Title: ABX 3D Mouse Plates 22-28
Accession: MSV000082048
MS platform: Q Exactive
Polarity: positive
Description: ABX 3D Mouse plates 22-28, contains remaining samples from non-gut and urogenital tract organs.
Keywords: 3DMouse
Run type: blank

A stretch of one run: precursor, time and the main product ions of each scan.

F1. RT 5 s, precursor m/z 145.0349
# W (<5%)
118.9672	62.9293	104.0087
# M (5-25%)
121.9660	84.9598
# VS (>60%)
122.0191

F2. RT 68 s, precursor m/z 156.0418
# W (<5%)
114.9661	96.9373	150.9685	102.9476	137.9641
# M (5-25%)
72.9373	74.0965	115.9638	131.9738	130.0626	90.9476	132.9585
# S (25-60%)
113.9636
# VS (>60%)
156.0419

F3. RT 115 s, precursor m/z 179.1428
# W (<5%)
58.0655	156.9981	120.9919	59.0689
# M (5-25%)
174.9846	155.9739	119.0491
# VS (>60%)
179.1426

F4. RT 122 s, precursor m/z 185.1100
# M (5-25%)
162.0071	120.9648	102.9702	79.0212	145.1043	93.0364	81.9449	125.9860	163.1141	121.8469
# VS (>60%)
84.9599

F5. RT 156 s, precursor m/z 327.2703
# W (<5%)
86.0327	216.0811
# S (25-60%)
77.0055	327.2692
# VS (>60%)
95.0158

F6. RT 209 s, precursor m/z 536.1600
# W (<5%)
283.0283
# M (5-25%)
91.0571	149.0445	73.0470	281.0503	239.0946	344.9756	300.0617	415.0359	359.0280	223.0634	225.0433
# S (25-60%)
167.0551
# VS (>60%)
299.0606

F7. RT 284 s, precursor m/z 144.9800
# M (5-25%)
62.9293	103.9553	144.9819
# VS (>60%)
121.9659

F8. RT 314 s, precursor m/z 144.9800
# M (5-25%)
62.9293	103.9553	144.9818
# VS (>60%)
121.9659

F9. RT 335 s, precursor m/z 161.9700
# VS (>60%)
146.0719	86.9156	84.0295	68.9355

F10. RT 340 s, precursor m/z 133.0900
# W (<5%)
122.9690	110.0599
# M (5-25%)
98.0072	118.9669	105.9532
# S (25-60%)
89.0596	89.0020
# VS (>60%)
123.9641	64.9275

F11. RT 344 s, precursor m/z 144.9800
# W (<5%)
144.9819
# M (5-25%)
62.9294	103.9554
# VS (>60%)
121.9659

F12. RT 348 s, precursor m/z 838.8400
# W (<5%)
430.9118
# M (5-25%)
362.9275
# S (25-60%)
158.9640	90.9766
# VS (>60%)
226.9514

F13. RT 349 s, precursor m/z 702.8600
# W (<5%)
294.9370	184.0737
# M (5-25%)
362.9260
# S (25-60%)
158.9639	90.9765
# VS (>60%)
226.9513

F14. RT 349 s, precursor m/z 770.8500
# W (<5%)
294.9384	430.9142
# M (5-25%)
362.9258
# S (25-60%)
158.9639	90.9765
# VS (>60%)
226.9513

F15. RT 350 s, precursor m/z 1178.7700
# W (<5%)
294.9386	304.7548	448.8218	548.8440	489.9821	477.1002	262.0577	393.0594
# M (5-25%)
362.9261
# S (25-60%)
158.9638	90.9766
# VS (>60%)
226.9513

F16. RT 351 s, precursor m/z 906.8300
# W (<5%)
838.0042	696.9937	110.9167	324.3926	144.1667	232.1160
# M (5-25%)
362.9264	430.9137
# S (25-60%)
90.9766
# VS (>60%)
226.9514	158.9639

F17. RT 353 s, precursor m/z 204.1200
# W (<5%)
162.1022
# M (5-25%)
154.9900	122.0711	112.9665	187.0979	163.0975	72.9372
# S (25-60%)
131.9740
# VS (>60%)
113.9635

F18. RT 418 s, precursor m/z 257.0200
# M (5-25%)
251.8846	213.9056	252.8481	189.0313	178.8913	251.8484	87.9834	233.8363	53.9179	210.2605	90.9478
# S (25-60%)
195.8953
# VS (>60%)
111.0892

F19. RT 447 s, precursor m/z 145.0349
# W (<5%)
97.0074	104.0085	62.9293
# M (5-25%)
121.9660	84.9597
# VS (>60%)
122.0191

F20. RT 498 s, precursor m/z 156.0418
# W (<5%)
132.9579	114.9480	67.9349
# M (5-25%)
72.9373	131.9740	74.0965	130.0624	90.9475	140.9507	102.9480	115.9636	114.9660
# S (25-60%)
113.9634
# VS (>60%)
156.0419

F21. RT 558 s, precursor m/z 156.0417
# W (<5%)
115.9637	96.9376	114.9483	102.9483	114.9643	148.8163
# M (5-25%)
74.0965	113.9635	132.9583	72.9374	131.9743	130.0623
# VS (>60%)
156.0419

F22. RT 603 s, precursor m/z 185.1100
# M (5-25%)
163.1149	162.0072	143.9967	79.9279
# VS (>60%)
84.9597

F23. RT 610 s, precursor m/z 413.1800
# M (5-25%)
227.0891	267.1223	187.0958	235.0797	186.0888	135.9547
# VS (>60%)
413.1781

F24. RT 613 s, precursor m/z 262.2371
# W (<5%)
53.9194
# M (5-25%)
84.9597	256.8866	57.9350	199.8905	238.8749	74.0603	81.9958
# S (25-60%)
214.2162
# VS (>60%)
262.2374

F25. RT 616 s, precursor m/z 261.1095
# M (5-25%)
57.9352	238.8766	103.8470	89.0116	96.9941	91.0671
# S (25-60%)
256.8858
# VS (>60%)
261.1085

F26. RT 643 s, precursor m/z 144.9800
# W (<5%)
144.9820
# M (5-25%)
62.9294	103.9554
# VS (>60%)
121.9660

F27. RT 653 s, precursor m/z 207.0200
# W (<5%)
165.9908
# M (5-25%)
184.0017	165.1130
# S (25-60%)
133.9746
# VS (>60%)
115.9639

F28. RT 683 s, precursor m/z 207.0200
# W (<5%)
116.9720
# M (5-25%)
184.0014	165.9911
# S (25-60%)
133.9745
# VS (>60%)
115.9639

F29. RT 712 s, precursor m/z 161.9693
# VS (>60%)
59.9234

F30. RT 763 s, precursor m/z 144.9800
# W (<5%)
144.9820
# M (5-25%)
62.9294	103.9554
# VS (>60%)
121.9660

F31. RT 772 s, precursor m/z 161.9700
# VS (>60%)
153.4122	113.6439	72.2926	80.1640	83.1639	68.6734

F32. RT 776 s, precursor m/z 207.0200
# W (<5%)
156.9910	165.9908
# M (5-25%)
184.0015
# S (25-60%)
133.9745
# VS (>60%)
115.9639

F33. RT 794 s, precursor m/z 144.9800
# W (<5%)
144.9819
# M (5-25%)
62.9294	103.9554
# VS (>60%)
121.9660

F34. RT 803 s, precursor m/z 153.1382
# W (<5%)
89.0020
# VS (>60%)
153.1385

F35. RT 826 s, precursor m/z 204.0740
# M (5-25%)
204.0736	154.9899	163.0979	187.0973	162.1026	122.0710	186.1028
# S (25-60%)
131.9740
# VS (>60%)
113.9634

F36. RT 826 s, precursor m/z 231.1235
# W (<5%)
189.2216	124.0868	107.0598	94.0975	74.9588	62.0604
# M (5-25%)
190.0966	58.0655	149.0816	190.0587
# S (25-60%)
149.0707	148.0863	189.1131
# VS (>60%)
231.1212

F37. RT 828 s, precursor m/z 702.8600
# W (<5%)
294.9378
# M (5-25%)
362.9252
# S (25-60%)
158.9639	90.9765
# VS (>60%)
226.9512

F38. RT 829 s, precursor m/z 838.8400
# W (<5%)
294.9384
# M (5-25%)
362.9251	430.9124
# S (25-60%)
158.9638	90.9765
# VS (>60%)
226.9511

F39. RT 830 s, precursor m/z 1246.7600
# M (5-25%)
362.9281	430.9120	1106.7375	511.2900	179.2289	247.9869
# S (25-60%)
90.9765	158.9646
# VS (>60%)
226.9512

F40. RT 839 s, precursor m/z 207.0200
# W (<5%)
116.9721	156.9904
# M (5-25%)
184.0012	165.9906
# S (25-60%)
133.9743
# VS (>60%)
115.9639

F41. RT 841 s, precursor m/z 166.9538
# M (5-25%)
133.9744	125.9639	143.9659	118.9672	102.9561	102.9480	84.9457	84.9596	83.9298	135.9699
# S (25-60%)
142.9666	116.9720	117.9593
# VS (>60%)
115.9639

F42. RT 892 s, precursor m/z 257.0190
# W (<5%)
171.0198	206.8864
# M (5-25%)
189.0314	251.8848	252.8482	213.9058	178.8927	251.8472	192.9110
# S (25-60%)
195.8946
# VS (>60%)
111.0891

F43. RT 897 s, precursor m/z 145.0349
# W (<5%)
90.9476	126.9554	104.0085	72.9373
# M (5-25%)
62.9294	103.9555	118.9675	97.0075	84.9600	55.9349
# VS (>60%)
122.0191	121.9660

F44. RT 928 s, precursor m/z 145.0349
# W (<5%)
97.0075	104.0085
# M (5-25%)
121.9659	84.9597
# VS (>60%)
122.0190
